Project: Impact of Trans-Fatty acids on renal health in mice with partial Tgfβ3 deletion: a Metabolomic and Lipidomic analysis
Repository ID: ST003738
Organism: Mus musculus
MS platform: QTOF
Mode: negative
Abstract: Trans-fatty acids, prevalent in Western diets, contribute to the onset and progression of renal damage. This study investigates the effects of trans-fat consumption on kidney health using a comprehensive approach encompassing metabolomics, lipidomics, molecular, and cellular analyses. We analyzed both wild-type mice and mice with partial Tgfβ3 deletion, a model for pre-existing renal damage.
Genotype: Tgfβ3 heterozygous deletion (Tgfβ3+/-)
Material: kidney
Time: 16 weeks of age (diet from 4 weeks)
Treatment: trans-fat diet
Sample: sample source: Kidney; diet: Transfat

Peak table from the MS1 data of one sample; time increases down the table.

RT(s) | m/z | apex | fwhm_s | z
376 | 431.260 | 1.2e3 | 12 | -
376 | 142.897 | 8.6e2 | 352 | -
376 | 383.190 | 8.3e2 | 15 | -
377 | 460.213 | 3.0e3 | 11 | 1
377 | 622.248 | 1.6e3 | 11 | 1
377 | 413.222 | 1.6e3 | 11 | -
377 | 351.252 | 1.6e3 | 12 | 1
377 | 479.321 | 9.1e2 | 13 | -
377 | 509.237 | 8.9e2 | 11 | -
381 | 180.912 | 1.2e3 | 15 | -
382 | 146.959 | 1.4e3 | 13 | -
382 | 128.932 | 8.5e2 | 318 | -
384 | 183.923 | 8.4e2 | 124 | -
386 | 320.887 | 1.6e3 | 488 | -
387 | 417.240 | 8.8e2 | 20 | -
389 | 239.019 | 8.4e2 | 11 | -
390 | 180.917 | 1.5e3 | 81 | -
390 | 281.966 | 8.6e2 | 10 | -
391 | 152.898 | 9.8e2 | 96 | -
392 | 239.905 | 1.6e3 | 261 | -
396 | 164.895 | 1.0e3 | 57 | -
397 | 164.929 | 1.6e3 | 75 | -
399 | 289.908 | 8.6e2 | 39 | -
401 | 151.895 | 1.0e3 | 31 | -
401 | 283.008 | 9.8e2 | 124 | -
401 | 292.981 | 9.4e2 | 54 | -
402 | 204.980 | 1.4e3 | 313 | -
403 | 256.934 | 1.5e3 | 199 | -
403 | 236.951 | 1.1e3 | 201 | -
407 | 160.990 | 1.5e3 | 301 | -
408 | 146.959 | 1.1e3 | 6 | -
409 | 184.878 | 8.8e2 | 104 | -
410 | 270.971 | 3.0e3 | 461 | -
413 | 596.010 | 1.7e3 | 392 | -
415 | 296.992 | 8.5e2 | 36 | -
416 | 201.896 | 8.3e2 | 9 | -
420 | 340.985 | 1.0e3 | 202 | -
427 | 188.949 | 8.4e2 | 26 | -
428 | 255.943 | 1.1e3 | 106 | -
428 | 834.547 | 1.0e3 | 44 | -
429 | 225.005 | 9.8e2 | 51 | -
431 | 386.984 | 8.7e2 | 29 | -
431 | 275.905 | 8.6e2 | 12 | -
432 | 420.845 | 1.1e3 | 76 | -
432 | 832.534 | 1.0e3 | 50 | -
436 | 233.861 | 9.3e2 | 190 | -
438 | 196.970 | 1.3e3 | 280 | -
441 | 235.926 | 2.2e3 | 168 | -
442 | 146.962 | 1.4e3 | 24 | -
444 | 394.891 | 8.8e2 | 73 | -
444 | 327.959 | 8.4e2 | 37 | -
445 | 812.508 | 1.4e3 | 29 | -
446 | 151.896 | 9.7e2 | 8 | -
446 | 150.914 | 8.3e2 | 100 | -
447 | 243.889 | 1.1e3 | 165 | -
448 | 814.522 | 8.7e2 | 51 | -
449 | 175.962 | 8.3e2 | 48 | -
451 | 152.900 | 8.4e2 | 17 | -
452 | 180.899 | 1.4e3 | 83 | -
452 | 68.996 | 9.2e2 | 106 | -
453 | 726.121 | 1.1e3 | 196 | -
456 | 202.929 | 8.9e2 | 323 | -
457 | 503.067 | 1.6e3 | 507 | -
457 | 114.949 | 8.8e2 | 257 | -
458 | 218.983 | 8.5e2 | 100 | -
461 | 239.905 | 1.3e3 | 92 | -
461 | 283.008 | 8.6e2 | 127 | -
463 | 430.048 | 1.0e3 | 291 | -
464 | 146.963 | 1.3e3 | 19 | -
464 | 376.951 | 1.2e3 | 183 | -
465 | 352.860 | 1.7e3 | 84 | -
465 | 363.928 | 1.2e3 | 150 | -
465 | 437.950 | 9.1e2 | 115 | -
466 | 725.122 | 1.5e3 | 196 | -
469 | 114.934 | 8.5e2 | 89 | -
470 | 237.020 | 1.1e3 | 121 | -
470 | 262.859 | 9.8e2 | 105 | -
471 | 756.076 | 1.4e3 | 342 | -
471 | 146.959 | 1.4e3 | 21 | -
471 | 296.992 | 9.0e2 | 75 | -
472 | 180.912 | 1.3e3 | 12 | -
477 | 755.078 | 2.0e3 | 367 | -
478 | 176.954 | 8.7e2 | 22 | -
480 | 579.390 | 1.1e3 | 20 | -
480 | 221.025 | 1.0e3 | 208 | -
481 | 118.940 | 8.3e2 | 25 | -
484 | 598.008 | 1.1e3 | 299 | -
486 | 727.119 | 1.0e3 | 178 | -
486 | 221.975 | 8.5e2 | 14 | -
488 | 292.981 | 9.1e2 | 56 | -
489 | 329.958 | 1.3e3 | 231 | -
489 | 522.993 | 1.1e3 | 236 | -
489 | 281.968 | 1.0e3 | 171 | -
489 | 152.897 | 9.0e2 | 22 | -
490 | 119.009 | 9.2e2 | 6 | -
493 | 744.048 | 1.9e3 | 169 | -
493 | 110.982 | 1.8e3 | 113 | -
493 | 321.212 | 1.1e3 | 36 | -
495 | 180.917 | 1.3e3 | 50 | -
498 | 239.907 | 1.3e3 | 8 | -
